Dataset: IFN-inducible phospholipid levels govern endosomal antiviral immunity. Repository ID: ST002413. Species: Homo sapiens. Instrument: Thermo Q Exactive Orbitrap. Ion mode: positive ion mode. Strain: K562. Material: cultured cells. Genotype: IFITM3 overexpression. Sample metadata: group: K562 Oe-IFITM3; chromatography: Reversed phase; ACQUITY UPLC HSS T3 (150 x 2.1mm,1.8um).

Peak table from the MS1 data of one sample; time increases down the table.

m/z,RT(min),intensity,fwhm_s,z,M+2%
178.1590,8.19,5.9e3,9,-,-
169.1765,8.22,1.1e4,34,-,-
371.1623,8.22,5.7e3,9,-,-
185.1285,8.25,7.8e3,10,-,-
163.1230,8.25,6.2e3,4,-,-
684.5617,8.25,2.8e4,5,1,-
472.4105,8.25,1.4e4,4,-,-
256.2269,8.25,8.6e3,6,-,-
370.2948,8.25,7.1e3,9,-,-
401.3413,8.28,2.4e4,9,-,-
127.1190,8.28,1.1e4,11,-,-
132.1338,8.28,3.4e4,26,-,-
198.1984,8.28,9.7e3,29,-,-
127.0869,8.28,8.8e3,34,-,-
262.1500,8.28,7.0e3,7,-,-
218.1905,8.31,6.9e3,25,-,-
183.1493,8.31,6.9e3,9,-,-
358.3078,8.31,3.0e4,5,-,-
319.2995,8.31,2.0e4,5,-,-
441.3935,8.31,1.7e4,7,-,-
185.1923,8.31,8.6e3,55,-,-
265.2756,8.31,8.6e3,37,-,-
186.1853,8.31,7.9e3,20,-,-
304.8998,8.31,7.3e3,5,-,-
399.3468,8.34,5.8e4,10,1,-
421.3281,8.34,4.3e4,5,1,-
640.5356,8.34,3.4e4,4,-,-
155.1476,8.34,3.2e4,32,-,-
551.3548,8.34,1.0e4,57,-,-
210.1967,8.34,8.3e3,33,-,-
132.1334,8.34,3.4e4,17,-,-
236.2355,8.34,2.7e4,125,-,-
466.9105,8.34,1.3e4,126,-,-
564.8872,8.34,7.7e3,9,-,-
180.0452,8.34,7.0e3,5,-,-
295.2267,8.34,7.0e3,13,-,-
181.1224,8.34,6.8e3,11,-,-
249.2428,8.36,1.2e4,17,-,-
197.2105,8.36,8.8e3,9,-,-
141.1854,8.36,8.3e3,41,-,-
221.2333,8.36,7.9e3,9,-,-
213.1851,8.36,6.7e3,7,-,-
478.3891,8.37,9.0e4,5,1,-
209.0809,8.37,8.0e4,7,-,-
492.4047,8.37,6.0e4,5,1,-
191.0702,8.37,5.2e4,6,-,-
167.0339,8.37,2.7e4,7,-,-
429.2401,8.37,1.9e4,4,-,-
644.9321,8.37,1.1e4,41,-,-
231.0752,8.37,9.5e3,39,-,-
614.9419,8.37,9.0e3,20,-,-
416.3731,8.37,8.6e3,12,-,-
597.0096,8.37,7.6e3,12,-,-
235.9868,8.37,7.3e3,9,-,-
743.2398,8.39,2.3e4,4,-,-
127.1289,8.39,1.6e4,5,-,-
176.1435,8.39,1.1e4,453,-,-
183.1938,8.39,8.4e3,9,-,-
898.6072,8.39,7.5e3,31,-,-
263.2370,8.39,6.0e3,12,-,-
134.1450,8.40,1.6e4,252,-,-
468.3891,8.40,8.8e3,7,-,-
286.9703,8.40,8.2e3,9,-,-
412.3894,8.40,8.1e3,11,-,-
195.1381,8.40,8.1e3,14,-,-
363.9551,8.40,7.6e3,9,-,-
311.2945,8.40,7.5e3,8,-,-
144.9275,8.40,7.3e3,12,-,-
344.9844,8.40,7.2e3,7,-,-
314.2687,8.40,6.9e3,8,-,-
230.1398,8.40,6.5e3,13,-,-
596.5092,8.42,3.1e4,4,-,-
357.1469,8.43,7.3e3,5,-,-
429.3685,8.45,4.3e4,4,1,-
388.3420,8.45,4.1e4,4,-,-
259.1903,8.45,3.3e4,5,-,-
458.4203,8.45,2.6e4,4,-,-
301.2373,8.45,1.6e4,4,-,-
472.4359,8.45,1.4e4,4,-,-
241.1796,8.45,8.0e3,5,-,-
370.2949,8.45,7.0e3,4,-,-
472.4109,8.46,3.0e4,5,-,-
409.2712,8.46,1.4e4,4,-,-
256.2269,8.46,1.2e4,5,-,-
129.0547,8.46,1.1e4,4,-,-
289.1281,8.46,1.0e4,41,-,-
430.3886,8.46,9.6e3,9,-,-
155.1648,8.46,7.3e3,13,-,-
408.3081,8.46,7.2e3,7,-,-
168.1132,8.48,6.0e3,11,-,-
183.1937,8.49,8.4e3,9,-,-
138.9383,8.49,7.0e3,10,-,-
132.1333,8.51,2.8e4,16,-,-
198.1983,8.51,9.0e3,7,-,-
552.4833,8.52,2.9e4,5,-,-
413.3625,8.52,1.7e4,15,-,-
197.2101,8.52,9.2e3,7,-,-
318.9182,8.52,8.4e3,21,-,-
225.1848,8.52,7.1e3,13,-,-
435.3445,8.54,1.7e4,16,-,-
